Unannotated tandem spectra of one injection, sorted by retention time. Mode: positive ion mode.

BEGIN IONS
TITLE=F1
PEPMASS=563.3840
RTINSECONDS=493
129.0251 521
129.9945 323
150.1887 301
184.0758 301
209.1089 331
225.1944 573
226.9457 308
340.3529 352
347.7993 308
426.9621 396
485.1104 411
495.2983 345
510.0324 316
561.3975 999
END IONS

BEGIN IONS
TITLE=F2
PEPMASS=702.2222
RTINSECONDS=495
84.9706 305
108.0831 339
127.0453 282
225.0451 542
233.1802 288
281.0485 356
285.0087 999
341.0206 418
355.0709 593
356.0659 372
371.0981 451
429.0794 299
647.4141 367
699.7568 293
END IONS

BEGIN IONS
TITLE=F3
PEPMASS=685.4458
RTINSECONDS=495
117.0860 812
179.0976 781
215.0383 718
217.9228 781
226.0415 734
271.1455 906
359.0268 999
403.2813 968
418.2501 703
608.6724 890
650.4249 734
682.9160 750
683.4294 984
683.5282 906
END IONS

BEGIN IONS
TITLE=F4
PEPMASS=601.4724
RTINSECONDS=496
61.9230 820
101.0622 999
153.0876 805
160.1234 671
163.1497 775
198.9570 745
235.0741 745
280.1564 760
311.2108 671
365.2303 909
442.3170 790
475.3392 701
568.5895 701
599.3661 850
END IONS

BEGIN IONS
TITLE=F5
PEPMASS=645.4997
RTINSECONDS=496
109.1180 424
131.9598 518
147.1245 547
189.1552 462
235.0484 434
254.2411 415
278.1844 434
291.1108 801
347.1728 999
380.2307 462
517.7189 462
543.6495 405
642.9342 462
643.9013 509
END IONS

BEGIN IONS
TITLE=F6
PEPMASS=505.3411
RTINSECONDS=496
128.9501 772
129.9828 848
147.1186 791
171.1075 754
184.8889 904
195.1073 999
283.2697 999
333.3094 961
335.1688 829
402.8018 735
410.1006 735
421.2227 885
463.3611 772
502.3647 754
END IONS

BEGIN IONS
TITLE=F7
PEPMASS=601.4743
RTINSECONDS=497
98.9823 909
158.9647 799
299.2019 745
360.3178 927
382.2013 963
389.2569 763
390.2667 727
409.2511 781
429.2798 727
435.2842 818
461.3160 963
527.9362 944
561.4182 999
599.5255 745
END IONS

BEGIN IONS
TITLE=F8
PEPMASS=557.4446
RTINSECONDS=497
51.9444 70
133.0836 84
135.1201 61
226.9459 67
371.2997 78
374.2240 81
431.2987 78
441.4097 61
484.6931 76
536.3888 66
554.2964 61
554.8494 67
555.3536 133
557.4363 999
END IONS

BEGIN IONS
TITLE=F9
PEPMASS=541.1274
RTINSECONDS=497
123.0990 769
147.0633 800
173.0816 907
184.8905 723
187.1504 769
200.8821 692
242.1454 707
254.2477 692
267.0191 784
283.0424 738
365.7901 692
375.0175 999
456.2387 800
457.3320 707
END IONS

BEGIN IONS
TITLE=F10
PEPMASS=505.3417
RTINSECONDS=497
142.9364 677
171.8349 483
184.8891 999
245.0966 537
252.8723 451
262.1597 462
301.1087 634
314.7887 494
341.3555 709
357.1400 526
364.1627 483
439.3047 462
502.3839 462
503.3088 580
END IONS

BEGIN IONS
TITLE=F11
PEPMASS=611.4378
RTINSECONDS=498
148.0715 732
151.0458 716
158.9923 683
173.1444 783
200.9611 799
217.1979 732
224.1576 999
282.2661 699
283.2634 799
292.9213 766
379.4592 666
413.2711 799
568.5095 699
608.3736 866
END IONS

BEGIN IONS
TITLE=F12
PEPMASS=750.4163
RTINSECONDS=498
331.1447 55
521.2273 41
631.4309 40
653.3157 70
654.3257 40
655.3172 39
693.3466 310
694.3491 151
695.3458 215
696.3498 69
709.3785 999
710.3840 606
711.3782 611
712.3801 222
END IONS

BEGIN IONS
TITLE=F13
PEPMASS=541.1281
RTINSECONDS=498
137.1266 999
148.0700 965
176.0982 813
184.0163 711
199.0951 830
215.1732 745
222.0828 728
252.8790 796
265.0101 695
283.0461 711
302.0635 745
345.1540 695
480.4609 711
506.7877 915
END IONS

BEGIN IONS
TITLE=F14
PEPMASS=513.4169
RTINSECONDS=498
107.9570 91
117.1337 97
137.1252 93
175.9504 82
202.1651 95
227.1927 89
262.8534 76
269.8107 80
273.2379 93
285.8052 78
367.2538 84
504.5499 95
511.3766 110
513.4103 999
END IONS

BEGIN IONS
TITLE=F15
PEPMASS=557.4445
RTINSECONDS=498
113.0873 644
135.1180 660
199.2074 822
270.2817 628
320.0406 822
352.8206 999
352.8730 773
362.2628 741
442.2973 741
498.0527 741
511.8678 644
553.4399 725
554.3721 789
555.4719 789
END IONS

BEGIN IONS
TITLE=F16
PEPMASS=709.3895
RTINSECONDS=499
132.9887 354
139.1101 277
158.9599 316
228.1356 316
278.9591 290
341.1207 284
399.2317 361
479.2451 309
497.2713 329
596.3677 406
688.1341 303
706.4557 541
707.2116 290
707.4433 999
END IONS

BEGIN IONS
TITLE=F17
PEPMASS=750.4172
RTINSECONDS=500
315.0582 34
331.1384 32
333.0694 49
521.2238 35
653.3161 49
693.3471 238
694.3541 114
695.3453 106
696.3440 55
709.3801 999
710.3817 450
711.3821 513
712.3814 195
713.3730 31
END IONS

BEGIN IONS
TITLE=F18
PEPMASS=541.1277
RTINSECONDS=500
158.9676 775
165.0677 740
197.0310 775
207.0277 844
241.1003 896
281.0510 965
283.0490 740
283.2642 775
303.0675 792
344.0091 809
371.1627 981
460.6591 809
496.3289 758
539.4027 999
END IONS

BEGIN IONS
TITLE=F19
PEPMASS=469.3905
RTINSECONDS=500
123.1192 187
129.9867 406
148.0695 219
158.9626 224
159.1157 237
182.8036 178
184.8897 219
191.1830 192
274.1206 178
322.2564 192
337.1553 201
408.2623 192
467.3386 329
469.3847 999
END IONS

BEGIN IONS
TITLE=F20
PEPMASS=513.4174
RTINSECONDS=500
91.0551 806
109.0623 886
133.0853 870
150.0816 999
163.1427 773
232.8588 725
255.2713 693
313.8086 789
347.2727 741
362.8014 741
363.8011 821
397.2780 934
429.3140 886
511.3953 821
END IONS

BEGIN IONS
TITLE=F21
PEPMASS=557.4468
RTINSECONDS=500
168.1040 462
184.8897 494
226.9470 999
276.7300 644
279.1722 494
373.2208 473
395.7403 451
402.9392 473
439.2725 570
501.3813 548
501.7914 698
539.3213 505
555.3574 494
555.4445 570
END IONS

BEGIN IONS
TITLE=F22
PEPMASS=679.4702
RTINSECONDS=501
100.0766 166
109.0789 130
134.0215 139
135.0071 154
171.1602 148
338.3377 127
439.1947 127
440.3285 133
495.2478 205
564.3615 145
607.3771 133
637.8447 145
677.4539 190
679.4620 999
END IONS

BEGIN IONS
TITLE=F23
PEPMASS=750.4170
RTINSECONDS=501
331.1474 49
333.0661 46
387.2142 52
632.4309 39
653.3207 117
693.3480 334
694.3527 113
695.3480 186
696.3453 42
709.3792 999
710.3805 469
711.3792 537
712.3797 178
713.3900 46
END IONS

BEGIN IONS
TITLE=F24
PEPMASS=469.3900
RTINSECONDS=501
51.9244 241
58.9724 188
129.9083 215
129.9884 180
179.1807 193
184.8868 232
185.8922 188
245.1749 180
260.7924 210
305.1184 184
394.2408 219
418.1373 188
423.3752 219
469.3885 999
END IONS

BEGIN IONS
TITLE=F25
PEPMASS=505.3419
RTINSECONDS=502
107.9675 823
129.9896 999
149.1296 862
184.8834 960
185.8949 940
215.0915 979
245.9109 842
319.7986 862
371.1454 960
415.2852 862
423.6701 882
438.0382 901
467.2779 979
502.3642 901
END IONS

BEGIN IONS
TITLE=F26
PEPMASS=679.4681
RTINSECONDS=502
123.1146 203
170.9622 193
216.9285 186
284.2798 161
293.1773 161
325.0966 186
391.4793 186
429.0826 172
439.1894 182
495.2760 263
676.4352 203
677.4496 473
677.4891 260
679.4594 999
END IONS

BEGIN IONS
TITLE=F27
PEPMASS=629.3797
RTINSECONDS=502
151.1440 766
161.0168 732
174.1283 816
203.0860 716
207.0310 799
226.9499 866
319.9162 866
376.3068 699
381.3427 816
429.0581 749
529.4659 799
545.4116 999
623.7531 782
626.8835 882
END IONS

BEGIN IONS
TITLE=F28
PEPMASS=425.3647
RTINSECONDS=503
95.0870 378
96.9711 315
148.0815 330
181.0532 385
223.0926 330
276.2633 315
284.1692 354
299.8570 346
310.1629 362
340.3604 370
343.2158 330
423.2020 354
423.3318 456
425.3620 999
END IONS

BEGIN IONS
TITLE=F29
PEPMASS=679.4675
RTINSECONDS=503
192.8405 174
204.1738 186
311.1205 221
338.3390 174
422.3318 201
439.1883 217
452.7646 205
494.9531 201
495.2560 174
675.4414 182
676.4366 284
677.4265 276
677.4639 395
679.4600 999
END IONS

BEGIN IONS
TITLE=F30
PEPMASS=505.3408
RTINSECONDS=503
138.0839 749
167.9982 839
172.1093 820
174.1309 856
184.8907 732
285.7819 678
302.2779 732
338.1316 713
362.3692 981
415.2286 678
467.3228 732
484.3656 839
502.9019 732
503.2937 999
END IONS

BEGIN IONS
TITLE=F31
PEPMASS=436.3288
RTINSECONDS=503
100.0268 389
132.9888 381
166.9679 444
184.1110 404
276.1343 404
296.2046 373
312.6809 373
315.2839 420
340.3053 444
351.2271 651
370.9401 404
380.2570 999
406.2708 857
420.2763 389
END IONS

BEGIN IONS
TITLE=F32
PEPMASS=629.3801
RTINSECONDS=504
134.0653 212
135.1182 184
139.0752 163
139.1127 204
174.9410 188
293.1573 175
299.0858 163
329.1779 167
347.7813 188
373.2441 171
576.3589 167
586.4272 196
626.4276 184
629.3759 999
END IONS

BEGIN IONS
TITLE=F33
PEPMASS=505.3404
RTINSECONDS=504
123.1148 185
127.0412 172
132.9856 145
142.9892 148
162.1605 168
163.1428 135
165.1292 135
209.1121 135
211.1548 138
346.7947 158
347.2210 145
349.1559 165
503.3347 155
505.3361 999
END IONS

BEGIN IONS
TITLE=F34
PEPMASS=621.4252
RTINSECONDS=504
121.0740 80
205.1335 78
273.1002 81
317.1743 90
327.0772 100
383.1314 78
439.2269 86
519.8201 93
583.3611 107
618.4160 83
618.8077 78
619.3785 98
619.4229 159
621.4170 999
END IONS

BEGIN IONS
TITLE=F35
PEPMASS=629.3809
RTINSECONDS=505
133.0854 160
151.1051 191
160.1116 168
224.2299 156
226.9502 164
270.1873 160
312.2911 198
341.0222 172
377.1765 187
561.3966 225
589.4388 183
627.2831 168
627.4003 366
629.3727 999
END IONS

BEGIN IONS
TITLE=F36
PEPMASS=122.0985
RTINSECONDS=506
92.0531 398
106.0661 999
107.0712 925
108.0744 283
122.0995 884
END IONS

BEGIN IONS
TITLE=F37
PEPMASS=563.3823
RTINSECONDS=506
98.0778 130
123.1149 171
155.0623 149
173.0220 133
215.1269 171
226.9525 136
372.2297 174
421.2247 136
461.2749 127
525.3939 140
528.0433 124
561.3604 226
561.3947 146
563.3755 999
END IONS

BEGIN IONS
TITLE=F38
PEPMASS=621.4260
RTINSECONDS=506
101.0587 372
129.9905 404
165.1599 365
240.1435 396
240.9584 357
242.9579 412
284.2233 365
383.1410 500
475.3458 468
579.3638 428
581.4879 388
604.5038 372
618.4523 476
619.4008 999
END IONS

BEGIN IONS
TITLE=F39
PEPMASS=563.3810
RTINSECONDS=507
158.9639 136
240.2607 106
261.1369 122
291.1469 152
330.8556 130
337.0898 117
366.8656 119
429.2855 125
449.2148 128
481.5146 111
525.4077 111
561.3696 185
561.3876 171
563.3735 999
END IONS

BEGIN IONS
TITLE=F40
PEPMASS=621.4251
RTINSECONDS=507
147.0976 137
147.1266 143
160.0990 146
223.0632 137
401.8217 137
545.3845 137
551.3202 143
553.3943 149
583.3325 131
583.3949 131
618.4614 137
619.3755 152
619.4186 199
621.4163 999
END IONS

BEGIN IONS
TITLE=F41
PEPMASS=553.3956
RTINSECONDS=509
135.1089 510
145.1463 510
250.0828 460
262.2442 500
283.0163 450
298.3380 539
305.3099 450
465.2455 460
511.4137 460
550.2798 470
550.3172 490
550.6249 999
551.3561 510
551.4056 560
END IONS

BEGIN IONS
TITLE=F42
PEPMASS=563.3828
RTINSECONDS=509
158.9611 354
185.8950 354
223.8960 400
226.9505 338
246.1889 454
298.3460 384
323.0710 331
395.1664 331
458.1379 415
476.3178 407
545.8674 323
554.3586 346
560.3714 377
561.3911 999
END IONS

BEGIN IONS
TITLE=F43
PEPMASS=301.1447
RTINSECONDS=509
91.0513 387
126.1096 372
157.0911 349
166.0767 372
169.0990 356
170.0987 403
172.1067 658
183.1037 403
185.1170 395
210.1263 349
212.1362 565
212.2369 999
285.1498 349
299.1536 418
END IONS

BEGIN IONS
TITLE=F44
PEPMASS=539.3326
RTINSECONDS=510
172.8675 133
177.1619 126
279.8979 117
304.9659 133
324.0988 119
371.1936 152
397.7783 115
441.2143 325
441.3903 108
497.2788 999
498.2870 714
536.2708 129
537.3365 152
537.3963 190
END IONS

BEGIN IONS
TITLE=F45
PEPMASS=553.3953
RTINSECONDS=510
127.0435 297
133.0853 297
136.1103 309
184.8925 297
209.8784 322
242.1926 290
255.2079 290
313.1674 316
457.3633 284
484.2436 322
550.6124 612
551.3788 548
551.6271 309
553.3886 999
END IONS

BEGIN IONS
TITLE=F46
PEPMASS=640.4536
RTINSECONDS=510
122.0963 999
123.0962 424
124.0862 296
135.0049 245
194.1252 257
251.0436 285
308.1231 245
332.6754 273
363.1677 262
405.2280 257
439.2979 279
481.4009 251
539.9736 257
609.3431 245
END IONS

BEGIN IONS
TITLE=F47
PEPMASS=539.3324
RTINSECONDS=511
95.0872 52
105.1162 59
211.2416 53
244.1199 52
318.8069 52
363.7804 56
365.1825 54
441.2050 198
442.2204 75
444.2256 62
497.2778 999
498.2812 311
499.2837 159
537.3254 109
END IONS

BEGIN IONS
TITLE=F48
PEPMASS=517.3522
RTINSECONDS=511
89.0475 250
124.0889 304
142.0578 293
174.0760 266
251.0457 820
252.0538 223
307.1056 391
363.1708 999
363.2188 266
363.9171 255
364.1617 228
491.3824 266
514.4342 255
515.3615 380
END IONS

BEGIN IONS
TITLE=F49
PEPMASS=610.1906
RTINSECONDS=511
147.0643 575
221.0937 630
239.0978 999
266.9974 609
268.0014 575
281.0457 883
283.0232 506
285.0123 924
299.0555 445
326.9710 417
355.0692 465
356.0677 486
357.0697 493
400.9810 671
END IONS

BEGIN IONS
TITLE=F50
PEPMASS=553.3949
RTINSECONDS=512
129.9902 361
133.0877 469
175.9533 400
277.1008 377
365.2281 369
383.2383 361
405.2360 338
545.8818 346
549.3423 369
550.4811 346
550.6114 500
550.6375 868
551.3543 622
551.6352 999
END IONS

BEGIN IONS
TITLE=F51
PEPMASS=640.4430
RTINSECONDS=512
91.0988 505
122.0967 999
129.9868 439
133.0877 549
161.0826 505
259.9161 472
307.1085 439
312.3051 494
363.1740 604
404.1909 450
554.2787 472
555.4891 450
601.8542 494
638.3780 483
END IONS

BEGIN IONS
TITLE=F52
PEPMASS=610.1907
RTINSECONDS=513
147.0654 979
149.0450 686
221.0858 773
225.0458 433
239.0966 839
266.9936 426
268.0091 566
281.0536 446
299.0577 506
355.0675 999
356.0662 533
400.9904 433
415.0382 579
418.9836 453
END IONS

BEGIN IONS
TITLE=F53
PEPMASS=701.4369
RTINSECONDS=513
107.9633 301
183.0618 301
197.9789 308
211.9621 356
226.9514 602
455.2324 301
525.3563 308
548.9075 301
683.6566 356
697.7953 431
698.1003 363
698.9683 308
699.8420 417
701.4304 999
END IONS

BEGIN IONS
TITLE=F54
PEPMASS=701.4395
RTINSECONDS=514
129.9998 153
158.9576 156
185.8924 156
215.1414 156
227.9497 156
231.1642 177
243.9364 190
271.9174 217
393.2184 153
430.9074 146
447.0784 166
500.0098 187
698.9431 150
701.4310 999
END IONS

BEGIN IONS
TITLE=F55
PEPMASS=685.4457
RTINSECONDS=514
225.0475 313
226.9441 266
239.0911 409
268.9716 266
281.0506 510
341.0174 999
344.0218 276
357.0643 282
360.0367 537
430.0898 361
551.4046 303
553.4158 282
682.3833 276
683.4380 266
END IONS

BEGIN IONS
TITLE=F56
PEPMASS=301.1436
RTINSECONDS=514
107.9655 680
147.0975 505
161.1255 571
184.8843 461
185.1160 494
197.1177 724
198.1289 483
202.1598 461
203.1288 604
212.2308 439
216.1380 538
226.1263 615
242.1926 439
299.2146 999
END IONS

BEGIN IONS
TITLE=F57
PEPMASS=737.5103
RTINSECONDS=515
115.0772 414
210.1841 450
225.0382 378
265.9575 405
315.1676 486
372.1681 387
459.8011 387
531.3365 405
578.0132 414
701.4182 603
733.5330 468
734.4958 414
735.5005 999
735.9590 486
END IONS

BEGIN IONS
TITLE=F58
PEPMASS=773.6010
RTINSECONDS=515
123.1082 583
129.9842 520
216.9435 489
219.1742 999
220.1811 572
229.2165 551
285.0055 697
294.9422 645
305.2023 645
515.0030 531
553.8717 562
663.7588 562
771.4805 999
772.0043 562
END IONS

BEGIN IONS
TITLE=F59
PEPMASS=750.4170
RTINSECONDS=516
194.8941 109
331.1492 169
407.1854 109
454.9615 111
472.1832 109
633.1187 135
693.3292 163
694.3526 141
695.3500 182
709.3792 999
710.3802 540
711.3835 429
712.3719 307
713.3774 129
END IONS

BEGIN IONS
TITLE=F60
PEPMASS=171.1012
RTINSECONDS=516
59.0322 473
129.0614 494
130.0605 462
134.0653 419
146.0807 483
155.0598 451
157.0883 999
168.0938 505
END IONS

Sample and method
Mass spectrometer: maXis
Preparation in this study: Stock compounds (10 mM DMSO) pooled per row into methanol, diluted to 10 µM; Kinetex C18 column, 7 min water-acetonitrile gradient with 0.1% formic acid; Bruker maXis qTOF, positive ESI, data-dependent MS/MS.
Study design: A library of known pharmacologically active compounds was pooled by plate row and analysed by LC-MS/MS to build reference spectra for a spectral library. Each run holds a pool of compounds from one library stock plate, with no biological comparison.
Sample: dose: 10 µM; extract: methanol; run type: standard
Title: NIH Pharmacologically Active Library
